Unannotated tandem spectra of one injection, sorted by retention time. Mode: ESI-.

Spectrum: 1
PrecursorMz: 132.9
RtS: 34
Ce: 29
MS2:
[132.8, 100];
[114.9, 18];
[86.9, 1];
[70.9, 1]
$$$$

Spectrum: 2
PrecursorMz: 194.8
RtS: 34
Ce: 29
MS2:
[176.9, 1];
[132.8, 40];
[96.7, 100]
$$$$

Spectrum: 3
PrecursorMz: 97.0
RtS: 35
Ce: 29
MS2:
[96.9, 100]
$$$$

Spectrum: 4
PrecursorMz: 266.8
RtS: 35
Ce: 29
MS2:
[132.9, 100]
$$$$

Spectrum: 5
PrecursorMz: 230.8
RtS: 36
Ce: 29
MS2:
[132.8, 3];
[96.6, 100]
$$$$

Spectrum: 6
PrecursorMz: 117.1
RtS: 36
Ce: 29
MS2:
[116.8, 100];
[88.9, 1];
[87.9, 1];
[71.7, 1]
$$$$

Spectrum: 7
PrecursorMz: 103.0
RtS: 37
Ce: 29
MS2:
[102.8, 100];
[88.8, 2];
[75.9, 1];
[73.9, 1];
[58.8, 4]
$$$$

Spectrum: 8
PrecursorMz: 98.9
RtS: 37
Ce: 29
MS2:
[98.9, 100];
[54.7, 2]
$$$$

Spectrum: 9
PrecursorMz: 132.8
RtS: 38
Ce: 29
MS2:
[132.8, 100];
[114.8, 17];
[87.9, 2]
$$$$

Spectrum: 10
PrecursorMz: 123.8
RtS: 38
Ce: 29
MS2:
[123.8, 42];
[79.8, 62];
[79.1, 14];
[61.9, 100]
$$$$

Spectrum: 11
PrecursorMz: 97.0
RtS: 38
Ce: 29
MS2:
[96.7, 100];
[52.8, 1]
$$$$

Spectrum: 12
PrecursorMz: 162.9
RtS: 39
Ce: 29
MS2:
[162.9, 86];
[118.9, 4];
[117.8, 100];
[61.9, 56]
$$$$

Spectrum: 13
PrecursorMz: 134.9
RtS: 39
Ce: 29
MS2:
[134.8, 100];
[116.8, 10];
[90.7, 23];
[88.8, 5];
[74.7, 4];
[61.8, 1]
$$$$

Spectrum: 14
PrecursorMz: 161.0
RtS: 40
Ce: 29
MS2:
[117.7, 8];
[116.7, 100]
$$$$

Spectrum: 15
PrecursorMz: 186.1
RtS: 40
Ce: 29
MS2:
[168.0, 71];
[167.0, 100];
[165.9, 30];
[156.0, 5];
[154.8, 10];
[153.8, 6];
[148.9, 15];
[148.0, 55];
[147.0, 47];
[146.0, 12];
[137.0, 3];
[135.8, 10];
[134.9, 10];
[133.9, 3];
[129.0, 3];
[125.0, 7];
[124.0, 67];
[122.9, 17];
[121.8, 14];
[116.8, 15];
[115.8, 16];
[114.9, 3];
[111.8, 3];
[111.0, 5];
[110.0, 4];
[105.0, 3];
[104.0, 4];
[102.9, 3];
[93.9, 4];
[92.9, 24];
[91.9, 26];
[90.9, 19];
[89.9, 6];
[88.9, 5];
[87.9, 3];
[71.8, 2]
$$$$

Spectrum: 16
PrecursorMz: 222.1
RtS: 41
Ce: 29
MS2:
[186.0, 100];
[185.0, 17];
[168.0, 2];
[166.8, 4];
[159.8, 2];
[144.9, 2];
[123.9, 6]
$$$$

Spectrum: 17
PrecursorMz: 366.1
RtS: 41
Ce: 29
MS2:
[348.1, 1];
[305.9, 3];
[304.0, 2];
[303.2, 1];
[277.0, 4];
[276.1, 10];
[204.9, 1];
[204.0, 1];
[186.0, 24];
[184.9, 7];
[184.0, 1];
[180.0, 2];
[178.9, 100];
[161.0, 5];
[148.9, 1];
[142.9, 3];
[131.0, 2];
[123.8, 1];
[118.8, 2];
[112.8, 2]
$$$$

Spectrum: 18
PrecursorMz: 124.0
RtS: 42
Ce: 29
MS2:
[123.7, 10];
[105.8, 4];
[104.7, 20];
[104.1, 9];
[92.9, 4];
[91.9, 7];
[90.8, 1];
[79.7, 66];
[79.0, 10];
[78.0, 1];
[61.7, 100]
$$$$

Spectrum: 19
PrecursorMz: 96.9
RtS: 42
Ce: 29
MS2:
[96.7, 100];
[52.8, 2]
$$$$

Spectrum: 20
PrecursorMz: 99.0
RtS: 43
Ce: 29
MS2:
[98.7, 100];
[54.7, 2]
$$$$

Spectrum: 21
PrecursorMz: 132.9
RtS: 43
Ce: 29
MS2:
[132.8, 100];
[114.8, 23];
[114.0, 1]
$$$$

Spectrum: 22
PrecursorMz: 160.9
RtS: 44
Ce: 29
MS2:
[160.9, 1];
[130.8, 2];
[116.7, 100];
[113.0, 1]
$$$$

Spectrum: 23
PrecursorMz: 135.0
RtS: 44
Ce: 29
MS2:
[134.9, 100];
[116.9, 17];
[115.9, 9];
[90.7, 83];
[88.7, 9];
[74.8, 5]
$$$$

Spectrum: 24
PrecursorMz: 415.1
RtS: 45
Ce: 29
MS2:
[397.2, 23];
[396.1, 1];
[370.9, 3];
[370.0, 2];
[341.0, 2];
[339.1, 1];
[323.1, 20];
[311.0, 2];
[305.2, 36];
[301.1, 1];
[287.1, 32];
[280.9, 5];
[280.2, 2];
[263.1, 19];
[262.5, 5];
[253.1, 77];
[250.4, 3];
[245.0, 5];
[235.0, 100];
[233.1, 3];
[221.0, 19];
[218.8, 2];
[202.9, 2];
[199.1, 1];
[185.0, 6];
[178.8, 95];
[167.1, 2];
[160.9, 32];
[148.9, 6];
[142.8, 38];
[130.9, 8];
[124.9, 15]
$$$$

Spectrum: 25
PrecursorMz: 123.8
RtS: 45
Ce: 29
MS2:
[123.9, 32];
[104.9, 1];
[79.7, 54];
[79.1, 13];
[61.6, 100]
$$$$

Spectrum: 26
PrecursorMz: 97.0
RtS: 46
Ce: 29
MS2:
[96.7, 100];
[52.9, 2]
$$$$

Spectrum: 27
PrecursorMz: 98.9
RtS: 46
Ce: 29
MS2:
[98.8, 100];
[54.7, 3]
$$$$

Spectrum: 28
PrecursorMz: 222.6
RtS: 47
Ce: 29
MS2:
[222.3, 3];
[212.6, 1];
[209.9, 4];
[208.9, 13];
[205.1, 9];
[204.1, 4];
[200.1, 7];
[199.2, 2];
[195.9, 2];
[187.1, 1];
[185.9, 15];
[185.1, 1];
[184.0, 1];
[180.9, 1];
[178.6, 100];
[177.0, 2];
[167.9, 1];
[166.9, 2];
[162.9, 2];
[162.1, 2];
[160.8, 2];
[160.0, 29];
[158.9, 1];
[121.8, 14]
$$$$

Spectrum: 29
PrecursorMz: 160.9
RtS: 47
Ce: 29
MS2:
[160.8, 2];
[141.8, 2];
[131.0, 2];
[129.8, 2];
[116.6, 100];
[113.1, 1];
[100.9, 1]
$$$$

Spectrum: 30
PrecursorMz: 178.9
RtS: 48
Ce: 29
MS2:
[178.9, 1];
[160.8, 39];
[158.8, 2];
[148.9, 4];
[142.8, 27];
[134.6, 100];
[131.0, 4];
[130.4, 3];
[124.9, 1];
[118.9, 12];
[116.8, 2];
[113.0, 4];
[106.7, 3];
[100.8, 2];
[88.9, 15];
[86.9, 4];
[70.9, 1]
$$$$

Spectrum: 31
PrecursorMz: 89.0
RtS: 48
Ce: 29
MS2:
[88.8, 100];
[88.0, 22]
$$$$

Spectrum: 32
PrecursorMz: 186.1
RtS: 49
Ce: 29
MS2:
[168.9, 21];
[167.9, 100];
[166.9, 88];
[165.8, 22];
[156.0, 5];
[155.0, 12];
[153.1, 4];
[148.9, 13];
[147.8, 36];
[146.9, 39];
[145.9, 7];
[145.0, 3];
[142.2, 4];
[141.0, 17];
[136.8, 4];
[135.9, 7];
[134.9, 4];
[134.0, 3];
[125.0, 23];
[123.9, 38];
[122.9, 15];
[122.0, 8];
[120.9, 3];
[116.9, 17];
[115.8, 12];
[110.8, 6];
[105.1, 3];
[104.0, 4];
[100.9, 4];
[93.9, 4];
[92.8, 19];
[91.8, 20];
[90.8, 13];
[89.9, 5];
[89.1, 5];
[71.4, 3]
$$$$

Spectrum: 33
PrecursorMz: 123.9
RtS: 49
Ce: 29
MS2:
[123.8, 12];
[104.8, 1];
[79.6, 71];
[61.7, 100]
$$$$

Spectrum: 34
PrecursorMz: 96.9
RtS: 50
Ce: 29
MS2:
[96.9, 100];
[52.7, 2]
$$$$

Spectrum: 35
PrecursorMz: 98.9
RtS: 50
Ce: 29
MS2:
[98.7, 100];
[54.7, 3]
$$$$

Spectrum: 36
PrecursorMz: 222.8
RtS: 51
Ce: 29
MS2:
[222.8, 12];
[210.0, 2];
[209.1, 12];
[204.9, 8];
[199.9, 4];
[186.0, 3];
[178.7, 100];
[176.9, 2];
[160.0, 2];
[121.8, 2]
$$$$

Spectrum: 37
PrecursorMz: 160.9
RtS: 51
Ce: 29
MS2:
[160.9, 2];
[143.0, 2];
[132.8, 2];
[130.9, 4];
[116.6, 100];
[112.8, 3];
[100.8, 2];
[96.8, 1];
[88.9, 2]
$$$$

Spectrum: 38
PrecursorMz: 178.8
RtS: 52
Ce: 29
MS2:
[160.9, 18];
[148.8, 2];
[143.0, 12];
[134.7, 100];
[130.9, 3];
[118.9, 5];
[116.8, 1];
[112.7, 1];
[106.8, 1];
[100.8, 1];
[88.8, 7];
[86.9, 2]
$$$$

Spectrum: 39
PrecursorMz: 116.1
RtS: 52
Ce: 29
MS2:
[115.8, 100];
[96.9, 1];
[71.9, 1]
$$$$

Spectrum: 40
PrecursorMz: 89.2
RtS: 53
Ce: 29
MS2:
[88.8, 100];
[87.8, 11]
$$$$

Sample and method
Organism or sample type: Nicotiana tabacum
Material: leaf
Strain: White Burley
Method: LC-MS negative ion mode, Thermo LTQ
Project: M-CMV infected Nicotiana tabacum
